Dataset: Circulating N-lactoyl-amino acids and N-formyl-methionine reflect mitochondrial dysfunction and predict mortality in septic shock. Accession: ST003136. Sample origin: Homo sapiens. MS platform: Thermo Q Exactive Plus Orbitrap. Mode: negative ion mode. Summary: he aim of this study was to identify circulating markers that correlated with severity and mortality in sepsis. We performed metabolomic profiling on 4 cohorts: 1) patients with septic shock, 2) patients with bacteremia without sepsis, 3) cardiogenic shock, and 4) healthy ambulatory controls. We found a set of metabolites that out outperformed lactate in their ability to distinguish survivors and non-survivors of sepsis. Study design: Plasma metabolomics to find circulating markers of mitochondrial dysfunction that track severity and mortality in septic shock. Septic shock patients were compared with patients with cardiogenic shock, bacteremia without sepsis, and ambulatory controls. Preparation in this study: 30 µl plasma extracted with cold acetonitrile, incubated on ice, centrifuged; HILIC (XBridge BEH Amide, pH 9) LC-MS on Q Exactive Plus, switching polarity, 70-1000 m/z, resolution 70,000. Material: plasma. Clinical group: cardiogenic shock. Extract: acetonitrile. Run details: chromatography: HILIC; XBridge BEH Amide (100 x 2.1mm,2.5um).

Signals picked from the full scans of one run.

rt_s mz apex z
279 164.978 1.1e5 -
279 299.098 1.0e5 -
279 296.099 9.8e4 -
279 339.110 8.4e4 -
279 132.997 8.4e4 -
279 334.127 8.4e4 -
279 307.084 8.1e4 -
279 142.996 5.7e4 -
279 286.079 5.7e4 -
279 244.032 5.1e4 -
279 282.083 4.2e4 -
279 154.947 3.3e4 -
279 118.952 2.6e4 -
280 103.004 8.3e5 -
280 130.974 4.7e5 -
280 113.024 3.6e5 -
280 324.094 2.4e5 1
280 367.105 2.2e5 -
280 331.071 1.8e5 -
280 173.057 1.7e5 -
280 398.070 1.6e5 -
280 283.030 1.5e5 -
280 102.056 1.2e5 -
280 326.125 9.8e4 -
280 217.119 9.6e4 -
280 154.062 9.5e4 -
280 182.989 8.6e4 -
280 372.097 8.6e4 -
280 305.023 8.4e4 -
280 242.052 7.7e4 -
280 277.074 7.5e4 -
280 269.088 7.3e4 -
280 178.072 6.3e4 -
280 198.114 6.2e4 -
280 187.109 5.4e4 -
280 135.030 4.8e4 -
280 132.970 4.7e4 -
280 144.975 4.3e4 -
280 192.088 4.3e4 -
280 332.145 4.2e4 -
280 202.109 3.8e4 -
280 175.061 3.8e4 -
280 76.970 3.6e4 -
280 141.067 3.3e4 -
280 339.056 3.2e4 -
280 159.077 3.2e4 -
280 80.012 2.8e4 -
281 226.058 6.9e4 -
281 483.151 2.7e4 -
282 201.113 7.4e4 -
282 971.887 5.5e4 -
282 291.109 3.7e4 -
282 138.020 3.5e4 -
282 91.211 3.0e4 -
282 937.853 2.8e4 -
283 964.910 1.6e5 1
283 901.876 1.6e5 1
283 961.897 1.2e5 1
283 903.835 6.2e4 -
283 841.855 5.4e4 -
283 199.098 3.0e4 -
283 905.833 2.9e4 -
285 97.769 4.7e5 -
285 96.021 3.4e5 -
285 862.879 2.9e5 1
285 116.072 2.6e5 -
285 126.902 1.4e5 -
285 97.768 1.0e5 -
285 142.087 9.2e4 -
285 97.881 8.6e4 -
285 865.879 7.6e4 -
285 97.989 6.9e4 -
285 95.320 6.3e4 -
285 95.209 4.7e4 -
285 189.077 4.5e4 -
285 98.100 3.4e4 -
286 85.005 6.7e5 -
286 311.666 4.9e5 2
286 146.046 3.9e5 -
286 624.339 1.1e5 1
286 91.098 5.3e4 -
286 106.044 5.0e4 -
286 937.810 4.7e4 -
286 909.906 3.8e4 -
286 336.657 3.0e4 -
287 111.438 4.0e5 -
287 214.102 2.5e5 -
287 163.040 1.5e5 -
287 985.886 1.3e5 1
287 111.549 9.6e4 -
287 208.061 6.0e4 -
287 119.050 4.2e4 -
287 107.050 4.0e4 -
287 93.035 3.3e4 -
288 73.030 4.6e5 -
288 385.088 3.0e5 -
288 262.070 2.8e5 1
288 360.130 2.6e5 1
288 541.265 1.1e5 -
288 122.000 8.9e4 -
288 202.049 6.0e4 -
288 95.096 5.7e4 -
288 344.073 4.0e4 -
288 158.939 3.9e4 -
288 278.044 3.7e4 -
288 401.062 3.0e4 -
289 183.029 6.8e5 1
289 592.074 6.1e5 1
289 264.035 4.7e5 1
289 217.083 2.9e5 -
289 204.014 2.8e5 -
289 403.027 2.0e5 -
289 239.991 1.8e5 -
289 365.071 1.8e5 -
289 112.015 1.2e5 -
289 111.031 1.1e5 -
289 409.035 9.4e4 -
289 608.049 8.5e4 -
289 111.436 8.2e4 -
289 590.109 8.1e4 -
289 445.012 7.9e4 -
289 241.988 7.1e4 -
289 171.066 5.4e4 -
289 244.006 5.1e4 -
289 166.003 4.8e4 -
289 729.953 4.6e4 -
289 324.073 3.2e4 -
289 140.046 2.7e4 -
289 88.988 2.7e4 -
291 113.024 5.2e5 -
291 286.017 9.3e4 -
291 469.056 9.3e4 -
291 368.109 7.5e4 -
291 266.014 7.5e4 -
291 339.092 6.4e4 -
291 140.023 5.9e4 -
291 346.038 5.4e4 -
291 88.996 4.7e4 -
291 261.059 3.7e4 -
292 534.050 2.9e5 -
292 134.895 2.4e5 -
292 134.028 2.4e5 -
292 296.135 1.8e5 -
292 186.088 6.2e4 -
292 152.996 5.7e4 -
292 411.032 5.0e4 -
292 327.063 4.8e4 -
292 135.971 3.9e4 -
292 92.038 3.7e4 -
292 194.906 3.5e4 -
292 129.031 3.5e4 -
292 197.082 3.4e4 -
292 221.951 3.3e4 -
292 135.895 3.2e4 -
293 476.025 2.7e5 -
293 418.001 2.2e5 -
293 198.075 2.2e5 -
293 307.047 2.1e5 -
293 564.997 8.7e4 -
293 104.989 7.9e4 -
293 333.057 7.4e4 -
293 345.002 6.9e4 -
293 136.891 6.6e4 -
293 818.991 6.5e4 -
293 89.053 5.7e4 -
294 249.022 8.3e5 -
294 227.961 2.5e5 -
294 291.109 1.9e5 -
294 129.032 1.8e5 -
294 521.033 1.4e5 -
294 499.051 1.3e5 -
294 286.978 1.1e5 -
294 281.067 1.1e5 -
294 105.102 1.0e5 -
294 543.015 9.9e4 -
294 189.040 8.8e4 -
294 226.083 7.4e4 -
294 251.018 7.0e4 -
294 199.170 5.6e4 -
294 396.019 4.9e4 -
294 136.991 4.3e4 -
295 948.916 7.8e5 1
295 275.032 2.5e5 -
295 257.078 2.3e5 -
295 150.017 1.2e5 -
295 174.077 7.3e4 -
295 966.925 5.0e4 -
295 285.095 4.9e4 -
295 356.120 4.2e4 -
295 176.056 3.7e4 -
295 232.020 3.3e4 -
295 132.868 3.2e4 -
295 114.936 2.9e4 -
297 85.005 6.4e5 -
297 338.109 3.3e5 1
297 164.000 1.1e5 -
297 357.110 6.4e4 -
297 353.007 4.9e4 -
297 145.050 4.8e4 -
298 114.054 5.0e5 -
